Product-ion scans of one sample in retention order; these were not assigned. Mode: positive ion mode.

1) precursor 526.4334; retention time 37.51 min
m/z (Th)     Abund %
=========================
510.2866     10
466.2398     14
377.1271     13
354.2953     9
262.1073     11
254.1226     13
237.1531     12
229.1584     8
223.1091     9
221.1285     8
215.1416     9
195.1204     14
187.1080     29
174.1369     8
169.1419     15
167.9783     11
155.0063     11
151.0686     8
137.0549     8
133.0853     100
125.0944     10
124.9351     8
123.0742     16
120.0832     9
117.0883     39
107.0856     14
105.0693     13
102.0633     9

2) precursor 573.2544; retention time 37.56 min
m/z (Th)     Abund %
=========================
573.2514     100
535.4167     1
533.3365     1
502.2335     4
501.2304     14
485.2116     1
457.1893     1
413.1772     1
344.1430     6
343.1387     37
326.1320     3
325.1290     4
289.1212     1
272.1137     2
271.1144     5
267.1812     2
262.1089     1
215.1207     1
211.1474     1
192.1785     1
161.0855     1
159.1191     1
147.0765     1
134.0211     1
133.0965     1
129.0707     1
113.0527     2
107.0873     2

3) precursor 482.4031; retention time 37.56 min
m/z (Th)     Abund %
=========================
341.2994     10
271.2050     28
269.1831     22
252.1749     11
242.1601     17
240.1512     12
229.1537     18
199.1106     15
195.0893     10
188.1112     15
187.1105     100
171.0803     21
159.1216     29
157.1064     15
147.1098     13
147.0807     24
145.0655     23
144.0405     10
134.1046     10
133.0852     52
131.0694     10
123.1170     11
123.0792     12
121.0888     11
111.0786     21
109.1010     12
102.0925     14
101.0588     13

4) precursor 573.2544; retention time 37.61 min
m/z (Th)     Abund %
=========================
573.2520     100
502.2231     4
501.2332     15
485.1943     2
429.1990     2
348.2391     2
345.1397     1
344.1425     6
343.1371     30
326.1228     1
325.1309     2
311.2347     2
290.1150     1
289.1257     1
273.1755     2
271.1205     6
256.0822     1
253.1944     1
253.1055     1
219.2087     1
213.1210     1
189.1263     1
181.0918     2
135.1113     2
124.1153     1
123.0378     2
109.0985     2
100.0496     2

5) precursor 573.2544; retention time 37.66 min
m/z (Th)     Abund %
=========================
573.2538     100
533.1655     1
503.2464     3
502.2379     7
501.2309     15
485.2058     3
430.2020     1
413.1742     1
344.1384     5
343.1381     36
325.1206     3
289.1364     1
271.1187     4
266.1673     1
255.1447     1
253.1010     2
230.1570     1
225.1563     1
213.1184     1
197.0912     1
185.0975     1
184.0620     1
133.0999     1
123.0389     1
121.0629     1
109.0990     2
105.0705     2
102.0494     1

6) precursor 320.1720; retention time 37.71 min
m/z (Th)     Abund %
=========================
316.7213     8
311.9218     7
305.7139     8
272.8852     7
261.1280     10
258.3231     9
230.9012     8
223.0104     7
221.0145     10
203.1050     12
174.1678     33
171.0671     28
161.1617     7
149.0200     73
140.9861     8
140.9550     18
139.0594     28
131.9808     14
129.0723     34
125.0670     22
123.0875     27
119.0870     9
118.9479     9
115.0046     19
109.0999     57
107.0817     9
100.0484     100

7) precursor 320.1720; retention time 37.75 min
m/z (Th)     Abund %
=========================
301.0166     3
217.0946     5
209.0983     9
204.1953     4
197.0990     7
188.1057     5
185.0893     12
185.0347     8
183.0286     3
177.9240     2
171.0632     3
169.0279     3
166.1708     2
165.0621     2
164.1124     12
162.0603     3
149.0646     2
149.0244     11
148.8415     2
139.0025     2
131.0856     11
125.0659     6
123.1190     6
121.1029     2
120.9579     14
110.1044     9
101.0484     7
100.0465     100

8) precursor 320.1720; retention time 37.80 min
m/z (Th)     Abund %
=========================
314.1794     8
314.0384     11
313.0771     13
246.1377     10
242.9097     17
241.1570     10
234.2699     8
228.8831     23
225.8059     9
217.1473     16
201.0902     31
185.1293     12
171.0781     40
158.9675     11
158.0732     41
155.9928     21
155.0899     19
144.9646     37
140.9227     30
130.8843     14
125.0659     32
124.9933     61
121.9538     13
117.0789     12
109.0949     36
105.0640     33
101.0482     31
100.0476     100

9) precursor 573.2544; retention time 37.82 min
m/z (Th)     Abund %
=========================
573.2526     100
502.2292     8
501.2286     25
485.1978     4
415.1755     2
413.1750     2
394.8299     4
345.1457     2
344.1351     6
343.1385     43
325.1288     3
305.1435     2
303.1053     2
295.1551     2
277.1574     3
272.1101     5
270.2269     2
253.0991     5
207.1192     4
199.1388     2
181.1032     2
179.1829     4
155.0606     2
147.1182     2
135.1175     3
123.1188     2
123.0411     2
113.0759     2

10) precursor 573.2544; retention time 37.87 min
m/z (Th)     Abund %
=========================
573.2534     100
501.2321     10
485.1964     3
344.1377     8
343.1366     44
325.1283     4
306.9076     3
275.1332     3
271.1178     5
253.1065     4
252.1790     3
251.1276     4
229.1977     2
225.1247     2
223.1483     2
211.1015     2
197.1238     3
184.1102     3
181.0798     7
179.1052     3
163.0739     4
159.1164     2
144.9291     2
140.0640     5
123.1158     3
123.0466     7
119.0801     5
113.0562     5

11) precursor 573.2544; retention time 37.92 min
m/z (Th)     Abund %
=========================
573.2515     100
516.3901     8
503.3192     3
502.2237     5
501.2314     18
452.1731     2
425.3436     3
408.2247     3
357.1652     3
345.2074     2
344.1441     9
343.1348     31
325.1284     11
272.1068     4
271.1143     9
267.1684     2
255.1203     3
233.9851     2
230.0162     3
201.0844     4
199.1085     2
161.1275     3
152.0722     6
123.0756     3
121.0636     3
120.9724     5
109.0990     4
105.0729     3

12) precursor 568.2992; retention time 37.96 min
m/z (Th)     Abund %
=========================
438.1780     4
407.2510     3
351.1741     6
330.0102     11
327.2102     4
325.1503     5
293.1884     2
275.1786     3
273.1592     3
264.1821     3
251.1669     5
239.1083     6
237.1615     5
221.1309     7
207.1818     3
203.0662     4
187.1150     4
173.1058     3
161.0884     2
160.9837     4
143.0666     8
131.0865     4
125.0569     3
124.0388     6
123.0429     4
113.0655     4
101.0461     11
100.0485     100

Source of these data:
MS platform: 6530 QTOF
Run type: blank
Data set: sildenafil 5 species in vitro 4 hours data.
Keywords: sildeanfil, meatoblism, 5 speicis
